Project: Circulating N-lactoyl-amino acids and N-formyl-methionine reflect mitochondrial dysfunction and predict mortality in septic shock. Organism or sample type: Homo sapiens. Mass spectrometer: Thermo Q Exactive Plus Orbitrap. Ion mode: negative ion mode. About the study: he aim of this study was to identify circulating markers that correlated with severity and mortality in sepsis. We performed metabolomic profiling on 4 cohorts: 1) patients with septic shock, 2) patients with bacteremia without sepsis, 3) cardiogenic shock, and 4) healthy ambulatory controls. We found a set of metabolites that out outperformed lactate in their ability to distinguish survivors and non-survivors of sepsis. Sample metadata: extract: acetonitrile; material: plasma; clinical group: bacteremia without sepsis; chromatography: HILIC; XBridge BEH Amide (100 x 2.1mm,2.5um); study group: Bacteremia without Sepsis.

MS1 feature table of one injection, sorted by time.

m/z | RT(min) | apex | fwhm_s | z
80.942 | 2.25 | 3.7e4 | 8 | -
169.051 | 2.25 | 2.9e4 | 27 | -
244.968 | 2.27 | 4.9e4 | 7 | -
246.966 | 2.27 | 4.7e4 | 7 | -
199.134 | 2.27 | 3.0e4 | 20 | -
563.347 | 2.29 | 4.1e5 | 25 | -
582.341 | 2.29 | 1.3e5 | 29 | -
319.005 | 2.29 | 9.7e4 | 8 | -
321.002 | 2.29 | 7.9e4 | 7 | -
279.035 | 2.29 | 7.0e4 | 8 | -
281.033 | 2.29 | 6.7e4 | 8 | -
91.056 | 2.29 | 5.7e4 | 16 | -
140.986 | 2.29 | 4.8e4 | 18 | -
449.255 | 2.29 | 4.0e4 | 26 | -
561.331 | 2.31 | 5.3e5 | 25 | -
134.895 | 2.31 | 4.0e5 | 6 | -
538.335 | 2.31 | 3.9e5 | 24 | 1
106.044 | 2.31 | 1.4e5 | 16 | -
136.892 | 2.31 | 1.2e5 | 6 | -
135.045 | 2.31 | 1.0e5 | 19 | -
535.315 | 2.31 | 1.0e5 | 22 | 1
504.309 | 2.31 | 8.0e4 | 22 | 1
436.284 | 2.31 | 6.9e4 | 16 | -
377.270 | 2.31 | 6.7e4 | 22 | -
115.015 | 2.31 | 6.5e4 | 12 | -
135.895 | 2.31 | 5.2e4 | 5 | -
313.177 | 2.31 | 4.8e4 | 16 | -
435.252 | 2.31 | 4.0e4 | 30 | -
106.047 | 2.31 | 3.8e4 | 13 | -
552.331 | 2.33 | 5.4e5 | 24 | 1
124.040 | 2.33 | 3.7e5 | 16 | -
580.325 | 2.33 | 1.8e5 | 16 | -
259.130 | 2.33 | 1.7e5 | 12 | -
105.038 | 2.33 | 9.3e4 | 18 | -
526.293 | 2.33 | 8.1e4 | 17 | 1
139.051 | 2.33 | 7.9e4 | 12 | -
566.346 | 2.33 | 6.5e4 | 29 | 1
198.114 | 2.33 | 6.2e4 | 18 | -
566.385 | 2.33 | 5.0e4 | 11 | -
233.067 | 2.33 | 4.1e4 | 11 | -
223.134 | 2.33 | 4.1e4 | 24 | -
139.022 | 2.33 | 4.0e4 | 15 | -
152.012 | 2.33 | 3.6e4 | 12 | -
602.384 | 2.33 | 2.9e4 | 8 | -
556.326 | 2.35 | 6.0e5 | 14 | 1
480.310 | 2.35 | 5.9e5 | 23 | 1
199.109 | 2.35 | 5.0e5 | 11 | 1
167.083 | 2.35 | 1.3e5 | 16 | -
181.051 | 2.35 | 6.2e4 | 23 | -
178.815 | 2.35 | 4.9e4 | 8 | -
278.993 | 2.35 | 4.1e4 | 9 | -
245.114 | 2.35 | 3.8e4 | 10 | -
466.294 | 2.35 | 3.1e4 | 16 | -
194.046 | 2.37 | 6.8e5 | 17 | 1
174.056 | 2.37 | 5.8e5 | 18 | 1
129.019 | 2.37 | 4.3e5 | 19 | 1
530.302 | 2.37 | 1.4e5 | 13 | 1
409.236 | 2.37 | 1.2e5 | 13 | -
239.079 | 2.37 | 9.0e4 | 11 | -
263.077 | 2.37 | 8.4e4 | 16 | -
173.045 | 2.37 | 7.1e4 | 27 | -
502.294 | 2.37 | 7.0e4 | 19 | -
150.056 | 2.37 | 6.3e4 | 22 | -
636.350 | 2.37 | 6.0e4 | 12 | -
276.994 | 2.37 | 5.0e4 | 9 | -
228.161 | 2.37 | 4.0e4 | 13 | -
78.959 | 2.37 | 3.5e4 | 31 | -
298.079 | 2.37 | 3.2e4 | 7 | -
478.294 | 2.39 | 7.6e5 | 21 | 1
275.056 | 2.39 | 8.7e4 | 11 | -
235.086 | 2.39 | 8.7e4 | 11 | -
540.366 | 2.39 | 6.3e4 | 24 | 1
277.156 | 2.39 | 4.6e4 | 21 | -
238.987 | 2.39 | 4.6e4 | 13 | -
181.054 | 2.39 | 3.1e4 | 9 | -
113.024 | 2.41 | 5.9e5 | 9 | -
204.067 | 2.41 | 3.9e5 | 23 | 1
130.066 | 2.41 | 3.8e5 | 18 | -
226.145 | 2.41 | 6.3e4 | 17 | -
431.218 | 2.41 | 3.4e4 | 11 | -
491.240 | 2.41 | 3.2e4 | 14 | -
110.036 | 2.43 | 6.3e4 | 15 | -
123.056 | 2.43 | 5.7e4 | 16 | -
554.310 | 2.43 | 4.6e4 | 16 | 1
260.064 | 2.45 | 1.2e5 | 9 | -
114.936 | 2.45 | 6.8e4 | 54 | -
498.262 | 2.45 | 4.3e4 | 17 | -
526.315 | 2.47 | 1.0e5 | 23 | -
512.269 | 2.49 | 8.7e4 | 14 | -
143.916 | 2.49 | 4.7e4 | 24 | -
233.045 | 2.49 | 4.7e4 | 24 | -
165.034 | 2.49 | 4.6e4 | 8 | -
371.105 | 2.49 | 3.3e4 | 6 | -
452.279 | 2.52 | 6.1e5 | 22 | 1
187.024 | 2.52 | 1.7e5 | 10 | -
263.044 | 2.52 | 1.4e5 | 9 | -
224.057 | 2.52 | 6.7e4 | 9 | -
198.992 | 2.52 | 6.1e4 | 21 | -
158.993 | 2.52 | 6.1e4 | 18 | -
175.985 | 2.52 | 4.4e4 | 11 | -
